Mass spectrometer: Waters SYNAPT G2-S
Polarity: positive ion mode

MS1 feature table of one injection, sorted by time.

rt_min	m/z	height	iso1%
9.80	240.003	3.5e2	-
9.80	152.083	3.5e2	-
9.80	473.301	3.0e2	-
9.88	327.101	1.5e3	-
9.88	437.297	8.5e2	-
9.88	233.079	7.0e2	-
9.88	349.271	6.5e2	-
9.88	304.300	6.2e2	-
9.88	182.059	5.6e2	-
9.88	274.171	5.3e2	-
9.88	329.230	4.8e2	-
9.88	455.277	4.7e2	-
9.88	195.122	4.2e2	-
9.88	530.841	3.3e2	-
9.88	540.802	3.3e2	-
9.88	533.218	3.3e2	-
9.88	259.152	2.5e2	-
9.94	413.323	1.2e3	26
9.94	301.162	1.0e3	-
9.94	252.877	8.3e2	-
9.94	457.349	8.0e2	-
9.94	207.111	8.0e2	-
9.94	373.219	7.0e2	-
9.94	136.022	6.4e2	-
9.94	458.351	4.5e2	-
9.94	379.115	4.4e2	-
9.94	273.131	3.5e2	-
9.94	530.849	3.4e2	-
9.94	370.871	2.9e2	-
9.94	472.814	2.7e2	-
10.02	289.154	7.3e2	-
10.02	262.181	3.9e2	-
10.02	350.251	3.5e2	-
10.02	251.127	3.0e2	-
10.02	194.130	3.0e2	-
10.02	204.113	2.6e2	-
10.08	261.110	1.7e3	-
10.08	466.318	1.6e3	-
10.08	230.248	1.4e3	-
10.08	239.089	8.4e2	-
10.08	138.055	6.4e2	-
10.08	317.136	4.7e2	-
10.08	401.140	4.1e2	-
10.08	221.116	4.1e2	-
10.08	336.131	3.8e2	-
10.08	279.157	3.6e2	-
10.08	329.208	3.3e2	-
10.08	241.106	2.9e2	-
10.08	345.184	2.1e2	-
10.13	273.167	3.3e3	-
10.13	361.147	1.5e3	-
10.13	315.177	9.9e2	-
10.13	385.236	5.3e2	-
10.13	157.084	4.6e2	-
10.13	287.147	4.5e2	-
10.13	291.157	3.4e2	-
10.13	665.300	3.3e2	-
10.13	384.847	2.4e2	-
10.21	171.150	2.1e3	13
10.21	268.850	8.0e2	-
10.21	187.095	6.7e2	-
10.21	320.864	6.7e2	-
10.21	302.078	5.1e2	-
10.21	488.874	4.1e2	-
10.21	179.118	3.0e2	-
10.21	191.106	2.9e2	-
10.21	271.117	2.7e2	-
10.27	179.064	1.4e3	-
10.27	441.319	1.1e3	-
10.27	383.313	8.6e2	-
10.27	427.210	4.6e2	-
10.27	845.698	3.7e2	-
10.27	611.182	3.6e2	-
10.27	388.850	3.4e2	-
10.35	495.339	2.0e3	-
10.35	427.338	6.0e2	-
10.35	336.838	5.4e2	-
10.35	218.921	3.5e2	-
10.35	309.204	3.4e2	-
10.35	152.107	2.5e2	-
10.35	522.599	2.1e2	-
10.41	284.294	7.7e2	-
10.41	226.159	7.1e2	-
10.41	719.521	6.0e2	-
10.41	133.077	5.1e2	-
10.41	608.785	3.5e2	-
10.41	192.138	3.1e2	-
10.41	404.825	3.0e2	-
10.41	642.822	2.9e2	-
10.49	786.823	5.4e2	-
10.49	150.977	5.2e2	-
10.49	227.127	4.3e2	-
10.49	400.218	2.8e2	-
10.49	269.136	2.8e2	-
10.49	705.134	2.8e2	-
10.49	421.236	2.7e2	-
10.55	524.360	2.9e3	-
10.55	185.115	7.0e2	-
10.55	802.796	5.7e2	-
10.55	708.804	5.1e2	-
10.55	136.087	4.4e2	-
10.55	206.130	3.4e2	-
10.55	361.245	3.3e2	-
10.55	298.243	2.3e2	-
10.60	130.066	7.5e2	-
10.60	705.505	6.2e2	-
10.60	193.133	5.8e2	-
10.60	318.124	4.7e2	-
10.60	303.105	4.4e2	-
10.60	161.108	4.3e2	-
10.60	270.977	4.3e2	-
10.68	598.836	7.8e2	-
10.68	780.151	6.5e2	-
10.68	350.257	5.2e2	-
10.68	151.098	3.0e2	-
10.74	779.148	7.5e2	-
10.74	758.222	6.1e2	65
10.74	781.152	5.7e2	-
10.74	382.315	5.6e2	-
10.74	329.193	3.8e2	-
10.74	262.114	3.8e2	-
10.74	190.134	3.7e2	-
10.74	260.897	3.6e2	-
10.74	173.108	3.4e2	-
10.74	792.767	3.3e2	-
10.74	258.139	3.0e2	-
10.74	521.382	2.6e2	-
10.82	553.383	2.5e3	-
10.82	213.146	9.3e2	-
10.82	561.369	6.0e2	-
10.82	163.124	4.6e2	-
10.88	152.119	6.9e2	-
10.88	285.131	5.5e2	-
10.88	135.092	3.8e2	-
10.88	227.955	2.8e2	-
10.88	611.187	2.4e2	-
10.88	122.072	2.2e2	-
10.88	187.142	1.9e2	-
10.88	180.079	1.9e2	-
10.96	566.888	7.7e2	-
10.96	259.151	4.2e2	-
10.96	770.849	4.0e2	-
10.96	818.774	3.9e2	-
10.96	692.834	3.9e2	-
10.96	368.425	3.4e2	-
10.96	165.139	3.3e2	-
10.96	336.129	3.2e2	-
10.96	240.004	3.0e2	-
10.96	221.162	2.7e2	-
10.96	317.138	2.6e2	-
10.96	231.252	2.5e2	-
10.96	828.807	2.2e2	-
10.96	130.160	2.1e2	-
10.96	153.066	2.1e2	-
11.02	201.074	1.4e3	-
11.02	271.188	1.1e3	-
11.02	634.874	5.8e2	-
11.02	174.084	5.1e2	-
11.02	257.100	3.8e2	-
11.02	464.860	2.7e2	-
11.02	134.097	2.6e2	-
11.02	195.122	2.4e2	-
11.02	241.180	2.3e2	-
11.02	162.113	2.2e2	-
11.02	244.125	2.0e2	-
11.07	582.402	2.0e3	41
11.07	650.847	8.6e2	-
11.07	258.279	6.6e2	-
11.07	359.205	3.7e2	-
11.07	126.088	3.4e2	-
11.07	231.127	3.1e2	-
11.07	221.115	3.1e2	-
11.07	329.191	2.8e2	-
11.07	642.818	2.6e2	-
11.07	191.118	2.4e2	-
11.07	219.111	2.1e2	-
11.15	229.105	6.4e2	-
11.15	150.128	5.6e2	-
11.15	421.146	5.5e2	-
11.15	787.582	5.4e2	-
11.15	355.288	4.8e2	-
11.15	194.130	4.7e2	-
11.15	305.157	4.4e2	-
11.15	287.147	3.8e2	-
11.15	274.175	2.6e2	-
11.15	267.097	2.6e2	-
11.21	317.121	2.5e3	-
11.21	514.876	8.8e2	-
11.21	702.861	4.9e2	-
11.21	151.123	4.7e2	-
11.21	634.878	4.0e2	-
11.21	181.134	3.3e2	-
11.21	834.747	3.2e2	-
11.21	761.575	2.5e2	-
11.21	152.109	2.5e2	-
11.21	771.607	2.3e2	-
11.21	249.183	1.9e2	-
11.29	366.140	5.2e2	-
11.29	410.848	4.9e2	-
11.29	478.837	4.8e2	-
11.29	682.795	4.6e2	-
11.29	156.081	3.8e2	-
11.29	343.173	3.6e2	-
11.29	181.096	3.3e2	-
11.29	199.095	2.1e2	-
11.35	273.094	1.9e3	16
11.35	367.152	1.4e3	-
11.35	289.126	7.5e2	-
11.35	383.127	5.8e2	-
11.35	103.076	4.8e2	-
11.35	373.222	4.3e2	-
11.35	776.795	3.3e2	-
11.35	203.130	3.2e2	-
11.35	745.594	2.4e2	-
11.43	611.420	1.6e3	-
11.43	438.856	5.1e2	-
11.43	305.153	3.7e2	-
11.43	401.143	3.2e2	-
11.43	465.174	3.1e2	-
11.43	422.881	2.8e2	-
11.43	808.740	2.7e2	-
11.48	274.872	4.3e2	-
11.48	733.540	4.0e2	-
11.48	708.811	3.9e2	-
11.48	356.191	3.2e2	-
11.48	114.091	3.1e2	-
11.48	152.082	3.1e2	-
11.48	766.764	3.0e2	-
11.48	204.113	2.4e2	-
11.48	130.160	1.9e2	-
11.54	175.133	5.8e2	-
11.54	471.286	5.5e2	-
11.54	139.123	4.8e2	-
11.54	455.312	4.3e2	-
11.54	430.388	3.8e2	-
11.54	489.196	3.5e2	-
11.54	740.752	3.0e2	-
11.54	190.108	2.9e2	-
11.62	137.108	9.8e2	-
11.62	110.072	8.1e2	-
11.62	385.292	3.6e2	-
11.62	316.181	3.3e2	-
11.62	184.113	3.1e2	-
11.62	312.256	2.9e2	-
11.62	630.787	2.1e2	-
11.62	803.649	2.0e2	-
11.68	734.809	7.0e2	-
11.68	582.854	5.5e2	-
11.68	177.114	5.1e2	-
11.68	201.109	5.0e2	-
11.68	656.795	4.9e2	-
11.68	147.092	4.5e2	-
11.68	333.152	4.3e2	-
11.68	354.893	3.8e2	-
11.68	691.488	3.3e2	-
11.68	259.917	2.9e2	-
11.68	256.263	2.8e2	-
11.68	313.214	2.1e2	-
11.68	128.954	1.7e2	-
11.76	425.134	5.7e2	-
11.76	277.105	4.3e2	-
11.76	313.163	4.1e2	-
11.76	380.898	3.7e2	-
11.76	845.695	3.4e2	-
11.76	174.103	3.4e2	-
11.76	395.240	2.8e2	-
11.81	357.147	2.4e3	22
11.81	373.121	1.7e3	19
11.81	271.152	1.0e3	-
11.81	368.425	3.8e2	-
11.81	180.113	3.8e2	-
11.81	389.097	3.8e2	-
11.81	398.241	3.7e2	-
11.81	362.151	3.2e2	-
11.81	182.189	2.9e2	-
11.81	379.903	1.9e2	-
11.89	243.121	1.1e3	-
11.89	216.130	6.5e2	-
11.89	289.123	4.3e2	-
11.89	313.235	4.3e2	-
11.89	187.145	3.8e2	-
11.89	172.096	3.6e2	-
11.89	165.048	3.4e2	-
11.89	327.382	2.6e2	-
11.89	331.227	2.3e2	-
11.95	174.128	1.1e3	-
11.95	485.302	7.4e2	-
11.95	201.111	5.1e2	-
11.95	226.160	4.9e2	-
11.95	410.853	4.1e2	-
11.95	235.131	4.0e2	-
11.95	705.529	2.5e2	-
11.95	323.162	2.4e2	-
12.01	261.131	1.5e3	-
12.01	218.109	1.0e3	-
12.01	469.328	8.5e2	-
12.01	135.004	7.4e2	-
12.01	381.109	7.1e2	-
12.01	355.152	4.2e2	-
12.01	179.118	3.2e2	-
12.01	719.526	3.0e2	-
12.01	243.931	2.9e2	-
12.01	178.159	2.9e2	-
12.01	271.115	2.6e2	-
12.09	360.243	1.1e3	-
12.09	304.300	6.6e2	-
12.09	377.121	6.1e2	-
12.09	167.118	4.7e2	-
12.09	770.848	3.7e2	-
12.09	831.679	3.5e2	-
12.09	299.147	2.7e2	-
12.09	241.178	2.6e2	-
12.09	468.806	2.4e2	-
12.09	200.238	2.2e2	-
12.14	123.092	1.7e3	-
12.14	530.852	4.9e2	-
12.14	199.095	4.2e2	-
12.14	163.124	3.8e2	-
12.14	178.098	3.3e2	-
12.14	194.130	2.9e2	-
12.22	233.078	1.1e3	-
12.22	150.103	7.3e2	-
12.22	279.194	4.0e2	-
12.22	264.846	3.8e2	-
12.22	338.342	3.3e2	-
12.22	204.125	3.2e2	-
12.22	414.264	3.0e2	-
12.22	317.137	3.0e2	-
12.22	261.074	2.5e2	-
12.22	299.182	2.2e2	-
12.28	111.092	1.1e3	-
12.28	149.108	4.5e2	-
12.28	168.114	3.9e2	-
12.28	192.114	3.8e2	-
12.28	818.762	3.0e2	-
12.28	192.174	2.9e2	-
12.36	632.113	2.4e3	51
12.36	638.214	1.2e3	-
12.36	280.097	7.0e2	-
12.36	190.134	3.1e2	-
12.36	228.233	3.1e2	-
12.36	299.110	2.7e2	-
12.36	705.508	2.7e2	-
12.36	221.115	2.7e2	-
12.36	399.250	2.4e2	-
12.42	430.242	3.7e2	-
12.42	267.097	3.3e2	-
12.42	834.746	2.9e2	-
12.47	279.093	1.8e3	-
12.47	215.089	8.6e2	-
12.47	229.069	5.1e2	-
12.47	154.097	3.6e2	-
12.47	289.069	3.1e2	-
12.47	464.862	3.1e2	-
12.47	172.154	2.7e2	-
12.47	448.885	2.5e2	-
12.55	375.214	1.4e3	-
12.55	347.131	4.4e2	-
12.55	292.072	3.8e2	-
12.55	302.078	3.7e2	-
12.55	514.869	3.5e2	-
12.55	166.135	2.3e2	-
12.55	203.129	2.2e2	-
12.61	109.077	8.7e2	-
12.61	176.119	5.8e2	-
12.61	245.137	5.4e2	-
12.61	414.272	4.8e2	-
12.61	489.194	4.0e2	-
12.61	733.535	3.0e2	-
12.61	181.098	2.8e2	-
12.61	353.208	2.7e2	-
12.61	624.847	2.4e2	-
12.61	400.820	2.3e2	-
12.69	685.203	3.3e3	36
12.69	705.131	3.0e3	50
12.69	125.108	1.4e3	-
12.69	445.168	4.3e2	-
12.69	259.095	3.2e2	-
12.69	130.160	2.8e2	-
12.69	299.181	2.8e2	-
12.69	221.076	1.9e2	-
12.75	686.200	2.0e3	49
12.75	761.564	6.7e2	59
12.75	174.082	6.5e2	-
12.75	745.594	5.3e2	-
12.75	136.088	5.1e2	-
12.75	227.126	4.8e2	-
12.75	329.194	3.8e2	-
12.75	336.128	3.5e2	-
12.75	377.208	3.2e2	-
12.75	718.840	3.0e2	-
12.75	291.157	2.8e2	-
12.75	114.092	2.8e2	-
12.75	219.127	2.3e2	-
12.83	138.103	1.3e3	-
12.83	199.181	1.3e3	16
12.83	315.178	1.1e3	-
12.83	162.103	9.1e2	-
12.83	165.102	4.0e2	-
12.83	165.139	3.4e2	-
